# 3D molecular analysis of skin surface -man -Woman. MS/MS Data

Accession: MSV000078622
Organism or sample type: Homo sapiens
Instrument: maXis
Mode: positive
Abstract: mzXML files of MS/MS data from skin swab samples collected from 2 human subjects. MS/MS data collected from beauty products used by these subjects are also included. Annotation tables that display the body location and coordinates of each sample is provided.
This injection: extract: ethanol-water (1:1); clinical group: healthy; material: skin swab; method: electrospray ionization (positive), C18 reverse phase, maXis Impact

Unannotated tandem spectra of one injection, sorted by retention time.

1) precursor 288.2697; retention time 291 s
top (60-100%): 105.003 / 161.062 / 253.189 / 270.290 | high (25-60%): 153.086 / 157.008 / 160.129 / 175.891 / 194.003 / 245.082

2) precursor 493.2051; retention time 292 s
top (60-100%): 293.138 / 323.206 / 324.176 / 345.092 / 352.220 / 365.201 / 380.219 / 423.076 / 430.043 / 486.927

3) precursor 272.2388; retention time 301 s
top (60-100%): 254.249 | mid (5-25%): 103.048 / 158.964 / 161.011 / 212.982 / 219.211 / 224.233 / 237.179 / 255.246 / 270.162

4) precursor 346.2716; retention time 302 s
top (60-100%): 227.201 | high (25-60%): 153.093 / 171.102 / 228.204 / 287.126 / 295.061 / 305.173 / 344.282 | mid (5-25%): 191.035 / 331.233

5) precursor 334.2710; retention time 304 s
top (60-100%): 124.991 / 275.174 / 279.223 / 283.077 / 311.162 / 316.285 / 332.170 | high (25-60%): 141.130 / 233.233 / 278.691

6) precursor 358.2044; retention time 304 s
top (60-100%): 342.198 / 343.201 | high (25-60%): 91.070 / 106.954 / 118.050 / 122.067 / 223.130 / 300.895 / 314.171 / 326.182

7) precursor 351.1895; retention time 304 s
top (60-100%): 135.121 / 145.067 / 151.097 / 217.074 / 229.130 / 251.130 / 256.003 / 277.142 / 281.159 / 295.219

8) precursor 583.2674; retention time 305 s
top (60-100%): 581.361 | high (25-60%): 239.188 / 247.127 / 252.063 / 277.225 / 299.168 / 333.137 / 370.272 / 493.216 / 530.950

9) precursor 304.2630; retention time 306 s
top (60-100%): 125.098 / 180.824 / 202.041 / 268.263 / 278.705 / 286.271 | high (25-60%): 243.151 / 260.099 / 285.282 / 302.122

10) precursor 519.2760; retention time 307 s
top (60-100%): 128.083 / 171.137 / 239.133 / 249.155 / 303.071 / 310.236 / 311.193 / 335.199 / 340.255 / 354.116

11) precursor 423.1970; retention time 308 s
top (60-100%): 171.137 / 421.258 | high (25-60%): 219.124 | mid (5-25%): 194.114 / 305.205 / 339.118 / 408.696 / 412.238 / 420.220 / 420.751

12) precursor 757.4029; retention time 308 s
top (60-100%): 171.137 / 199.098 / 224.109 / 320.157 / 329.125 / 345.159 / 405.268 / 447.147 / 703.228 / 754.363

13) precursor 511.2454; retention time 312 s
top (60-100%): 509.320 | high (25-60%): 140.068 / 307.162 / 351.211 / 423.132 / 436.766 / 449.734 / 484.144 / 508.288 / 508.799

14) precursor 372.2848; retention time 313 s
top (60-100%): 253.218 | high (25-60%): 149.098 / 224.839 / 277.208 / 285.117 / 294.129 / 311.148 / 333.959 / 353.277 / 365.249

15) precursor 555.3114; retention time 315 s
top (60-100%): 555.317 | high (25-60%): 217.083 / 463.204 / 537.367 / 552.829 / 553.332 / 553.370 | mid (5-25%): 332.230 / 417.067 / 546.335

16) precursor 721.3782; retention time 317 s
top (60-100%): 437.195 / 438.202 / 580.150 / 719.415 | high (25-60%): 245.163 / 437.283 / 441.300 / 475.267 / 623.115 / 687.866

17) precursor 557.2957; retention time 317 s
top (60-100%): 99.044 / 190.087 / 221.119 / 239.164 / 252.212 / 286.059 / 289.188 / 307.051 / 349.238 / 554.628

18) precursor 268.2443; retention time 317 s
top (60-100%): 238.253 | high (25-60%): 141.075 / 164.980 / 174.984 / 185.083 / 203.072 / 203.146 / 216.011 / 233.094 / 250.253

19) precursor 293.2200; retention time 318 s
top (60-100%): 160.132 | high (25-60%): 119.082 / 176.105 / 189.024 / 206.169 / 216.855 / 235.131 / 254.156 / 291.198 | mid (5-25%): 220.070

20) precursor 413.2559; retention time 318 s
top (60-100%): 102.996 / 107.080 / 119.081 / 211.131 / 249.133 / 309.063 / 352.220 / 411.245 / 411.304 / 411.347

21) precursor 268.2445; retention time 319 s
top (60-100%): 109.099 / 119.082 / 140.045 / 201.956 / 205.144 / 214.140 / 238.254 / 250.271 / 262.865 / 263.111

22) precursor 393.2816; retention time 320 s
top (60-100%): 131.000 / 245.243 / 283.164 / 290.244 / 298.930 / 349.315 / 358.152 / 377.276 / 384.182 / 391.264

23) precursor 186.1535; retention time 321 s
top (60-100%): 128.112 / 142.118 / 143.056 / 143.962 / 147.970 / 151.994 / 163.937 / 179.083 | high (25-60%): 126.016 / 141.082

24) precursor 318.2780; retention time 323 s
top (60-100%): 282.277 / 300.289 / 316.321 | high (25-60%): 221.107 / 227.080 / 229.196 / 267.109 / 298.318 / 301.320 / 302.293

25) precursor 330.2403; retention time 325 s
top (60-100%): 270.245 | high (25-60%): 122.104 / 135.000 / 135.125 / 156.114 / 181.111 / 195.133 / 259.139 / 270.270 / 284.264

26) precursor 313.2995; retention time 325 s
top (60-100%): 268.260 | high (25-60%): 139.108 / 160.118 / 233.226 / 265.158 / 270.270 / 276.119 / 277.148 / 295.222 / 311.158

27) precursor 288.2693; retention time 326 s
top (60-100%): 270.277 | high (25-60%): 112.985 / 149.090 / 150.023 / 157.098 / 181.051 / 226.258 / 252.268 / 253.276 / 268.259

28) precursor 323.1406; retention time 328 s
top (60-100%): 244.238 / 321.205 | high (25-60%): 104.869 / 126.028 / 132.992 / 151.070 / 177.091 / 194.078 / 234.984 / 321.114

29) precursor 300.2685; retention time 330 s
top (60-100%): 282.280 | high (25-60%): 105.026 / 119.030 / 223.041 / 240.996 / 252.281 / 257.246 / 264.268 / 283.283 / 287.147

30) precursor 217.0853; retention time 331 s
top (60-100%): 116.999 / 158.090 / 161.843 / 174.997 / 189.114 / 191.178 / 205.133 / 215.053 / 215.143 | high (25-60%): 185.096

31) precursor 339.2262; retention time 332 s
top (60-100%): 171.029 / 218.055 / 231.065 / 249.023 / 337.099 / 337.225 | high (25-60%): 153.125 / 235.094 / 299.163 / 337.149

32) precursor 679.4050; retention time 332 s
top (60-100%): 137.099 / 196.052 / 380.156 / 385.205 / 457.363 / 521.168 / 530.610 / 535.292 / 675.716 / 677.431

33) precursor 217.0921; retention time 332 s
top (60-100%): 81.061 / 120.083 / 128.047 / 175.005 / 196.099 | high (25-60%): 176.985

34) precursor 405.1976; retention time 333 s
top (60-100%): 333.331 / 394.182 / 403.245 | high (25-60%): 209.123 / 217.981 / 225.156 / 227.098 / 323.151 / 329.269 / 386.249

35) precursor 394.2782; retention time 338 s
top (60-100%): 110.072 / 133.104 / 337.100 / 365.185 | high (25-60%): 127.071 / 161.036 / 214.169 / 245.116 / 347.188 / 392.016

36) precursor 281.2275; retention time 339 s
top (60-100%): 101.042 / 122.089 / 145.060 / 151.117 / 186.953 / 197.162 / 203.177 / 237.030 / 266.307 / 277.842

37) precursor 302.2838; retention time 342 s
top (60-100%): 284.296 | high (25-60%): 254.283 / 266.281 / 282.277 / 285.297 | mid (5-25%): 124.123 / 170.088 / 175.087 / 283.286 / 286.685

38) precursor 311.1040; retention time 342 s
top (60-100%): 142.938 / 295.226 | high (25-60%): 111.114 / 149.086 / 155.139 / 195.145 / 276.245 / 277.215 / 296.301 / 309.161

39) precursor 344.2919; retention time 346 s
top (60-100%): 255.233 | high (25-60%): 141.123 / 142.089 / 163.081 / 169.041 / 228.098 / 243.052 / 247.246 / 282.280 / 324.298

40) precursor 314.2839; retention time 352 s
top (60-100%): 296.295 | mid (5-25%): 266.285 / 278.286 / 297.300 | low (0-5%): 97.098 / 167.147 / 267.300 / 280.269 / 295.684 / 298.300

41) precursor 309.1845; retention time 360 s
top (60-100%): 84.958 / 245.196 / 291.194 | high (25-60%): 109.099 / 153.099 / 165.102 / 181.128 / 264.200 / 292.207 / 293.212

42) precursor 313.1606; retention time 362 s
top (60-100%): 109.097 / 298.305 | high (25-60%): 149.057 / 212.109 / 215.210 / 271.144 / 275.200 / 279.140 / 297.291 / 298.328

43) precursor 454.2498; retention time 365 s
top (60-100%): 221.133 / 384.229 / 405.155 / 406.254 / 443.306 / 452.312 | high (25-60%): 304.215 / 341.063 / 353.192 / 428.146

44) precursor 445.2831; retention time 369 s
top (60-100%): 102.087 / 119.079 / 249.158 / 255.140 / 265.275 / 266.076 / 335.655 / 365.139 / 406.173 / 420.169

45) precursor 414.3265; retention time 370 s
top (60-100%): 283.234 / 295.262 / 312.148 / 412.355 | high (25-60%): 153.093 / 209.128 / 234.027 / 279.110 / 297.150 / 353.012

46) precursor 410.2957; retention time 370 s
top (60-100%): 133.090 / 191.172 / 219.149 / 246.148 / 295.130 / 308.307 / 318.197 / 359.155 / 395.004 / 408.333

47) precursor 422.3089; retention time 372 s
top (60-100%): 322.310 | high (25-60%): 251.068 / 283.174 / 307.270 / 337.141 / 348.130 / 364.709 / 374.200 / 376.324 / 415.240

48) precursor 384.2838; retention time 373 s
top (60-100%): 119.084 / 131.000 / 196.080 / 205.033 / 233.078 / 288.126 / 315.202 | high (25-60%): 264.957 / 279.276 / 328.349

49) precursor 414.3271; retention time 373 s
top (60-100%): 220.873 / 295.268 / 296.273 / 310.313 / 327.034 / 371.163 / 406.783 / 412.254 | high (25-60%): 386.241 / 395.222

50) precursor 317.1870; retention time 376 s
top (60-100%): 107.034 / 164.148 / 189.218 / 255.191 / 275.092 / 297.151 / 314.838 / 315.124 / 315.229 | high (25-60%): 299.309

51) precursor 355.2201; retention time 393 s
top (60-100%): 353.296 / 353.352 | high (25-60%): 101.955 / 107.090 / 121.099 / 295.278 / 313.283 / 318.145 / 333.200 / 353.258

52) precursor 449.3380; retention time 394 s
top (60-100%): 131.085 / 166.089 / 190.914 / 234.177 / 413.069 / 447.263 | high (25-60%): 169.085 / 365.168 / 372.224 / 405.384

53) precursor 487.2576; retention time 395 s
top (60-100%): 407.333 | high (25-60%): 239.147 / 365.144 / 485.287 / 485.344 | mid (5-25%): 181.097 / 222.963 / 333.109 / 337.149 / 353.199

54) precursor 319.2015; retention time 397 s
top (60-100%): 109.099 / 125.062 / 149.137 / 159.934 / 208.985 / 232.219 / 293.171 / 317.222

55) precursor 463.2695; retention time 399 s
top (60-100%): 199.093 / 232.128 / 255.974 / 365.152 / 377.046 / 391.039 / 392.438 / 453.769 / 460.403 / 461.250

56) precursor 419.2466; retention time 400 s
top (60-100%): 417.382 | high (25-60%): 416.380 | mid (5-25%): 180.923 / 317.967 / 327.290 / 353.008 / 353.124 / 372.136 / 415.225 / 417.251

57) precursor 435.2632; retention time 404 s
top (60-100%): 351.201 / 424.804 / 432.391 | high (25-60%): 133.049 / 254.137 / 321.122 / 340.206 / 351.234 / 393.223 / 411.699

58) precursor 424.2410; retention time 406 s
top (60-100%): 221.145 / 233.066 / 324.321 / 329.190 / 329.244 / 345.302 / 390.272 / 413.299 / 413.781 / 422.251

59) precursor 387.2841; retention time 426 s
top (60-100%): 268.963 / 348.182 / 350.344 / 385.172 / 385.288 | high (25-60%): 233.081 / 257.239 / 333.301 / 334.887 / 343.201

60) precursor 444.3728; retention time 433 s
top (60-100%): 311.297 | high (25-60%): 312.296 / 442.277 | mid (5-25%): 117.079 / 182.073 / 195.957 / 294.061 / 347.131 / 383.250 / 413.170

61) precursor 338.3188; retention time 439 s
top (60-100%): 321.308 | high (25-60%): 121.096 / 151.140 / 179.060 / 179.103 / 184.172 / 212.191 / 240.240 / 303.297 / 322.303

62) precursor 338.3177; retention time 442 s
top (60-100%): 151.071 / 223.136 / 321.311 | high (25-60%): 105.071 / 129.069 / 177.161 / 177.182 / 212.150 / 242.993 / 246.158

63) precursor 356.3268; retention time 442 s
top (60-100%): 338.341 | mid (5-25%): 125.131 / 143.087 / 156.130 / 191.175 / 277.103 / 305.734 / 315.297 / 321.318 / 339.349

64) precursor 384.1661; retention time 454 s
top (60-100%): 202.926 / 338.342 / 351.210 | high (25-60%): 229.087 / 241.103 / 264.176 / 293.061 / 341.200 / 368.387 / 381.297

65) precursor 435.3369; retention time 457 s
top (60-100%): 133.085 / 239.148 | high (25-60%): 166.908 / 177.112 / 247.163 / 265.258 / 283.261 / 285.299 / 415.336 / 433.272

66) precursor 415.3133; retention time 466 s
top (60-100%): 413.317 | mid (5-25%): 93.068 / 129.051 / 132.071 / 145.101 / 245.786 / 267.263 / 294.358 / 395.365 / 413.278

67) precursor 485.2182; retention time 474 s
top (60-100%): 469.350 | high (25-60%): 142.930 / 157.088 / 158.082 / 203.174 / 207.202 / 213.111 / 313.274 / 470.355 | mid (5-25%): 222.880

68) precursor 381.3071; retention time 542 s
top (60-100%): 98.992 / 134.994 / 145.959 / 251.240 / 266.945 / 272.873 / 315.007 / 351.829 / 376.415 / 379.317

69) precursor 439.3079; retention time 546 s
top (60-100%): 437.231 | mid (5-25%): 214.251 / 258.838 / 271.322 / 277.125 / 315.007 / 334.097 / 400.801 / 401.311 / 402.216

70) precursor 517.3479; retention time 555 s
top (60-100%): 233.123 / 314.999 | high (25-60%): 133.102 / 210.053 / 234.121 / 335.156 / 429.934 / 500.130 / 515.354 / 515.803

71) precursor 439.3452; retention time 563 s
top (60-100%): 437.223 / 437.348 | high (25-60%): 248.166 / 392.896 | mid (5-25%): 243.197 / 284.914 / 306.683 / 320.960 / 412.318 / 433.355

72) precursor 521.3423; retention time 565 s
top (60-100%): 153.119 / 156.937 / 235.123 / 257.085 / 314.888 / 314.990 / 505.429 / 519.374 | high (25-60%): 111.112 / 413.372

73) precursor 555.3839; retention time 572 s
top (60-100%): 233.226 / 509.534 / 539.769 / 552.144 / 552.475 / 552.953 / 553.554 | high (25-60%): 264.989 / 468.481 / 537.067

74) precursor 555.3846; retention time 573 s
top (60-100%): 217.007 / 354.177 / 430.155 / 469.571 / 519.555 / 522.523 / 553.398 / 553.665 | high (25-60%): 427.447 / 552.272

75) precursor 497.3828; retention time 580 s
top (60-100%): 494.781 / 495.782 | high (25-60%): 219.266 / 227.047 / 295.064 / 359.187 / 459.147 / 467.486 / 477.175 / 494.556

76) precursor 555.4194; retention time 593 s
top (60-100%): 144.966 / 552.485 | high (25-60%): 117.115 / 210.174 / 288.898 / 439.144 / 524.522 / 536.648 / 538.083 / 553.447

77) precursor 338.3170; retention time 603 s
top (60-100%): 128.107 / 159.085 / 181.167 / 230.110 / 254.254 / 256.879 / 265.255 / 278.236 / 319.225 / 321.347

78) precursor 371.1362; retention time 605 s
top (60-100%): 369.383 | high (25-60%): 205.113 / 324.327 / 369.253 | mid (5-25%): 134.998 / 231.062 / 239.133 / 303.115 / 369.227 / 369.441

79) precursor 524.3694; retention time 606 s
top (60-100%): 184.888 / 217.089 / 226.948 / 487.378 / 489.295 / 498.997 / 520.868 / 522.268 | high (25-60%): 170.805 / 438.532
